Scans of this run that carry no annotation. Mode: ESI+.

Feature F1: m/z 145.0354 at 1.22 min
84.960 Th, 0.07
97.008 Th, 0.11
102.970 Th, 0.03
104.009 Th, 0.03
121.966 Th, 0.11
122.019 Th, 1.00

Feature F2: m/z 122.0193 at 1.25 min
60.987 Th, 0.01
62.929 Th, 0.03
78.997 Th, 0.04
80.945 Th, 0.01
84.960 Th, 0.01
97.008 Th, 0.24
99.003 Th, 0.03
104.009 Th, 0.03
116.966 Th, 0.03
122.019 Th, 1.00

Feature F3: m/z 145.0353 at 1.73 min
84.960 Th, 0.11
97.008 Th, 0.10
121.966 Th, 0.14
122.019 Th, 1.00

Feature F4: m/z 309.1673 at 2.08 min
157.114 Th, 0.06
181.982 Th, 0.06
245.071 Th, 0.13
263.082 Th, 0.07
309.167 Th, 1.00

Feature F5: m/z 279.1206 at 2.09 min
58.011 Th, 0.12
80.948 Th, 0.90
101.985 Th, 0.09
173.900 Th, 0.09
268.034 Th, 0.09
279.120 Th, 1.00

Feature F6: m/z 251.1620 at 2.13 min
89.060 Th, 0.09
161.911 Th, 0.07
251.162 Th, 1.00

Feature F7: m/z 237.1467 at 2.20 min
90.977 Th, 0.23
123.041 Th, 0.08
189.906 Th, 0.05
217.873 Th, 0.05
237.146 Th, 1.00

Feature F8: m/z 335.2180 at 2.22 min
61.039 Th, 0.07
95.097 Th, 0.07
123.840 Th, 0.08
248.295 Th, 0.08
314.197 Th, 0.09
335.219 Th, 1.00

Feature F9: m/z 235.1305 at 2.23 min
53.937 Th, 0.02
235.130 Th, 1.00

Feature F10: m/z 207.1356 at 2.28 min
84.960 Th, 0.13
115.964 Th, 1.00
116.972 Th, 0.05
133.975 Th, 0.42
143.997 Th, 0.05
149.059 Th, 0.04
151.111 Th, 0.03
165.991 Th, 0.04
184.002 Th, 0.13
207.136 Th, 0.53

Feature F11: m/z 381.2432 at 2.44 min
55.021 Th, 0.04
129.048 Th, 0.06
145.043 Th, 0.08
381.244 Th, 1.00

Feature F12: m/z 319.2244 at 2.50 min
59.033 Th, 0.04
117.077 Th, 0.04
216.867 Th, 0.04
226.754 Th, 0.05
254.843 Th, 0.07
258.327 Th, 0.05
272.855 Th, 0.22
319.224 Th, 1.00

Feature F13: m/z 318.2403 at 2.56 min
56.025 Th, 0.07
74.078 Th, 0.07
89.110 Th, 0.10
109.101 Th, 0.09
254.845 Th, 0.41
254.937 Th, 0.10
271.302 Th, 0.10
272.854 Th, 0.69
318.241 Th, 1.00

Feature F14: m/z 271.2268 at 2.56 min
51.955 Th, 0.62
87.950 Th, 0.79
94.933 Th, 0.85
158.188 Th, 1.00

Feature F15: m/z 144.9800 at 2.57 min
62.929 Th, 0.19
103.956 Th, 0.13
121.966 Th, 1.00
144.982 Th, 0.04

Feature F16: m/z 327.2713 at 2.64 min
57.070 Th, 0.03
69.070 Th, 0.03
77.006 Th, 0.12
95.016 Th, 1.00
224.898 Th, 0.03
225.897 Th, 0.03
228.900 Th, 0.03
306.021 Th, 0.03

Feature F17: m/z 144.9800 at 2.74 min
62.929 Th, 0.20
103.956 Th, 0.12
121.966 Th, 1.00
144.982 Th, 0.04

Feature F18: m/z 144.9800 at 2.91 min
62.930 Th, 0.18
103.956 Th, 0.12
121.966 Th, 1.00
144.982 Th, 0.03

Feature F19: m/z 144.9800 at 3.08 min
62.929 Th, 0.15
103.955 Th, 0.12
121.966 Th, 1.00
144.982 Th, 0.03

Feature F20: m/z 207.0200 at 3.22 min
51.008 Th, 0.02
52.964 Th, 0.02
65.895 Th, 0.03
115.964 Th, 1.00
116.973 Th, 0.11
133.975 Th, 0.23
156.990 Th, 0.05
165.992 Th, 0.05
184.002 Th, 0.05

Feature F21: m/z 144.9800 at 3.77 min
62.929 Th, 0.22
103.955 Th, 0.12
120.965 Th, 0.03
121.966 Th, 1.00
144.983 Th, 0.04

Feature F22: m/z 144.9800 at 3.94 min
62.929 Th, 0.17
103.956 Th, 0.12
121.966 Th, 1.00
144.982 Th, 0.04

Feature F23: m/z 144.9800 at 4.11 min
62.929 Th, 0.18
103.956 Th, 0.12
120.965 Th, 0.02
121.966 Th, 1.00
144.983 Th, 0.04

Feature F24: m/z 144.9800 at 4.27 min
62.930 Th, 0.17
103.956 Th, 0.13
121.966 Th, 1.00
144.982 Th, 0.04

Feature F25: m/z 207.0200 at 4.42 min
64.945 Th, 0.03
65.982 Th, 0.04
83.917 Th, 0.04
115.964 Th, 1.00
133.975 Th, 0.35
165.990 Th, 0.05
184.002 Th, 0.19

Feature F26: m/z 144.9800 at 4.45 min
62.929 Th, 0.19
103.956 Th, 0.12
121.966 Th, 1.00
144.982 Th, 0.04

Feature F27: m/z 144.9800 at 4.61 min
62.929 Th, 0.19
103.956 Th, 0.13
121.966 Th, 1.00
144.982 Th, 0.04

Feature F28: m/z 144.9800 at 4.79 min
62.929 Th, 0.20
103.956 Th, 0.13
121.966 Th, 1.00
144.982 Th, 0.04

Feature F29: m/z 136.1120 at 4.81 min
53.042 Th, 0.02
121.088 Th, 0.04
136.112 Th, 1.00

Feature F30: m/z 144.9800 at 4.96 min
62.929 Th, 0.18
103.956 Th, 0.15
121.966 Th, 1.00
144.982 Th, 0.03

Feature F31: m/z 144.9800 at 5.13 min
62.929 Th, 0.18
103.956 Th, 0.15
121.966 Th, 1.00
144.982 Th, 0.03

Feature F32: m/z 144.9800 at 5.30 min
62.929 Th, 0.20
103.956 Th, 0.18
121.966 Th, 1.00
144.982 Th, 0.03

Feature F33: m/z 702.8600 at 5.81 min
90.977 Th, 0.62
115.962 Th, 0.02
126.910 Th, 0.02
128.873 Th, 0.02
158.964 Th, 0.73
226.952 Th, 1.00
237.269 Th, 0.03
294.940 Th, 0.03
332.155 Th, 0.02
362.928 Th, 0.13

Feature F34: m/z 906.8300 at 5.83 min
51.075 Th, 0.03
56.058 Th, 0.03
90.977 Th, 0.43
158.964 Th, 0.42
226.952 Th, 1.00
294.938 Th, 0.04
362.927 Th, 0.07
465.525 Th, 0.04
512.561 Th, 0.04
866.237 Th, 0.05

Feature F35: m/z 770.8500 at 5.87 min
62.043 Th, 0.02
90.977 Th, 0.51
143.998 Th, 0.02
158.964 Th, 0.60
200.200 Th, 0.02
226.952 Th, 1.00
362.927 Th, 0.10

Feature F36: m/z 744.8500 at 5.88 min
64.978 Th, 0.55
90.976 Th, 0.03
108.002 Th, 0.03
158.964 Th, 0.05
181.226 Th, 0.03
200.952 Th, 1.00
248.154 Th, 0.03
336.927 Th, 0.17
371.028 Th, 0.03
398.919 Th, 0.03

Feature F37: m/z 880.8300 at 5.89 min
64.978 Th, 0.40
90.977 Th, 0.10
94.987 Th, 0.07
200.952 Th, 1.00
226.952 Th, 0.08
277.348 Th, 0.08
336.927 Th, 0.31
345.814 Th, 0.07
404.970 Th, 0.08
873.362 Th, 0.09

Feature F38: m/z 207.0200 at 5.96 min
113.964 Th, 0.03
115.964 Th, 1.00
116.972 Th, 0.05
133.975 Th, 0.31
156.991 Th, 0.03
165.991 Th, 0.06
184.001 Th, 0.10

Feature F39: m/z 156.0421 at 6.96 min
72.937 Th, 0.84
74.097 Th, 0.18
90.948 Th, 0.28
113.964 Th, 1.00
114.965 Th, 0.15
115.964 Th, 0.24
130.063 Th, 0.07
131.974 Th, 0.45
132.976 Th, 0.11
156.042 Th, 0.97

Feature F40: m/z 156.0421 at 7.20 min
72.937 Th, 0.55
73.938 Th, 0.06
74.097 Th, 0.18
90.948 Th, 0.25
113.964 Th, 0.76
114.965 Th, 0.13
115.964 Th, 0.21
130.063 Th, 0.06
131.974 Th, 0.35
156.042 Th, 1.00

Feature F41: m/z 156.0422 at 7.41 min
72.937 Th, 0.78
73.938 Th, 0.05
74.097 Th, 0.16
90.948 Th, 0.29
113.964 Th, 0.93
114.966 Th, 0.14
115.964 Th, 0.26
130.063 Th, 0.06
131.974 Th, 0.37
156.042 Th, 1.00

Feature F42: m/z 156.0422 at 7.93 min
72.937 Th, 0.49
74.097 Th, 0.23
74.938 Th, 0.04
90.948 Th, 0.14
113.964 Th, 0.75
114.966 Th, 0.05
115.964 Th, 0.13
131.974 Th, 0.27
132.977 Th, 0.04
156.042 Th, 1.00

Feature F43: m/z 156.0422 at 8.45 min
72.937 Th, 0.41
74.097 Th, 0.20
90.948 Th, 0.22
113.964 Th, 0.70
114.966 Th, 0.15
115.964 Th, 0.17
130.063 Th, 0.14
131.974 Th, 0.36
132.974 Th, 0.05
156.042 Th, 1.00

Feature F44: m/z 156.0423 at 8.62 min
56.965 Th, 0.04
72.937 Th, 0.65
74.097 Th, 0.17
90.948 Th, 0.23
113.964 Th, 0.75
114.967 Th, 0.14
115.964 Th, 0.20
130.064 Th, 0.07
131.974 Th, 0.28
156.042 Th, 1.00

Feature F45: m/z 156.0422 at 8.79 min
72.937 Th, 0.48
73.938 Th, 0.04
74.097 Th, 0.15
90.948 Th, 0.11
113.964 Th, 0.51
114.967 Th, 0.04
115.964 Th, 0.11
130.063 Th, 0.14
131.974 Th, 0.24
156.042 Th, 1.00

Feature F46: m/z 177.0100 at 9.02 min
56.965 Th, 0.14
100.991 Th, 0.05
125.002 Th, 0.08
131.002 Th, 0.28
149.012 Th, 1.00
167.023 Th, 0.33
171.942 Th, 0.04

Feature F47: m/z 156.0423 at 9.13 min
72.937 Th, 0.34
74.097 Th, 0.15
74.938 Th, 0.04
90.948 Th, 0.11
113.964 Th, 0.53
114.966 Th, 0.04
115.964 Th, 0.10
130.063 Th, 0.06
131.974 Th, 0.19
156.042 Th, 1.00

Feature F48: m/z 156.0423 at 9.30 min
58.066 Th, 0.04
72.937 Th, 0.50
74.097 Th, 0.14
90.948 Th, 0.22
113.964 Th, 0.75
115.964 Th, 0.07
130.063 Th, 0.16
131.974 Th, 0.30
134.013 Th, 0.04
156.042 Th, 1.00

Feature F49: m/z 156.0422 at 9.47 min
72.937 Th, 0.37
74.097 Th, 0.13
90.948 Th, 0.13
113.964 Th, 0.55
114.965 Th, 0.05
115.964 Th, 0.11
130.063 Th, 0.14
131.974 Th, 0.27
132.976 Th, 0.05
156.042 Th, 1.00

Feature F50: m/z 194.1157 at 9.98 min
58.066 Th, 0.14
71.952 Th, 0.07
107.049 Th, 0.02
111.968 Th, 0.02
112.979 Th, 0.01
130.989 Th, 0.04
135.044 Th, 0.42
136.047 Th, 0.01
194.117 Th, 1.00

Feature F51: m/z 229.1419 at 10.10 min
53.074 Th, 0.05
57.034 Th, 0.06
62.965 Th, 0.05
109.101 Th, 0.14
121.089 Th, 0.07
229.141 Th, 1.00

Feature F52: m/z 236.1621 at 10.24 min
90.977 Th, 0.12
236.162 Th, 1.00

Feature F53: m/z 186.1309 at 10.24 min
61.011 Th, 0.17
66.993 Th, 0.16
74.097 Th, 0.21
79.021 Th, 0.67
88.022 Th, 0.40
93.036 Th, 0.35
95.016 Th, 0.21
122.964 Th, 0.28
163.115 Th, 1.00

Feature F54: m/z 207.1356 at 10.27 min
84.960 Th, 0.25
115.964 Th, 1.00
116.973 Th, 0.03
125.987 Th, 0.03
133.975 Th, 0.35
143.998 Th, 0.04
165.992 Th, 0.05
170.061 Th, 0.02
184.002 Th, 0.15
207.136 Th, 0.34

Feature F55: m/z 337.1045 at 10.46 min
98.063 Th, 0.02
108.009 Th, 0.02
117.150 Th, 0.02
247.961 Th, 0.03
254.068 Th, 0.03
261.754 Th, 0.03
337.105 Th, 1.00

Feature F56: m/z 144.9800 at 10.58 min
62.929 Th, 0.18
103.956 Th, 0.12
121.966 Th, 1.00
144.982 Th, 0.04

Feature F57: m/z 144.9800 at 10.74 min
62.929 Th, 0.20
103.956 Th, 0.12
121.966 Th, 1.00
144.982 Th, 0.03

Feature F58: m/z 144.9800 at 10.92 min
62.929 Th, 0.20
103.956 Th, 0.12
121.966 Th, 1.00
144.982 Th, 0.03

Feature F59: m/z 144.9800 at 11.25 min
62.929 Th, 0.17
103.956 Th, 0.11
121.966 Th, 1.00
144.982 Th, 0.04

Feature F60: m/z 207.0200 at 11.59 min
115.964 Th, 1.00
116.972 Th, 0.05
133.974 Th, 0.27
156.990 Th, 0.03
165.992 Th, 0.03
171.104 Th, 0.02
184.002 Th, 0.11

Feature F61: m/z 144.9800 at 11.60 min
62.929 Th, 0.18
103.956 Th, 0.11
120.965 Th, 0.03
121.966 Th, 1.00
144.982 Th, 0.03

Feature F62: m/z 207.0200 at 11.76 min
54.075 Th, 0.03
55.025 Th, 0.02
74.085 Th, 0.02
82.905 Th, 0.03
115.964 Th, 1.00
116.971 Th, 0.04
133.975 Th, 0.36
165.114 Th, 0.05
165.991 Th, 0.07
184.002 Th, 0.13

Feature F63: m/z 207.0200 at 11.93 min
71.055 Th, 0.02
115.964 Th, 1.00
116.972 Th, 0.06
133.975 Th, 0.33
165.992 Th, 0.11
184.002 Th, 0.17

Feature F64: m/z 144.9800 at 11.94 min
62.929 Th, 0.22
103.956 Th, 0.13
121.966 Th, 1.00
144.982 Th, 0.04

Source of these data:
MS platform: Q Exactive
Method: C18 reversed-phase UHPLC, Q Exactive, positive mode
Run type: blank
Data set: SEED - Rat Cecum
MassIVE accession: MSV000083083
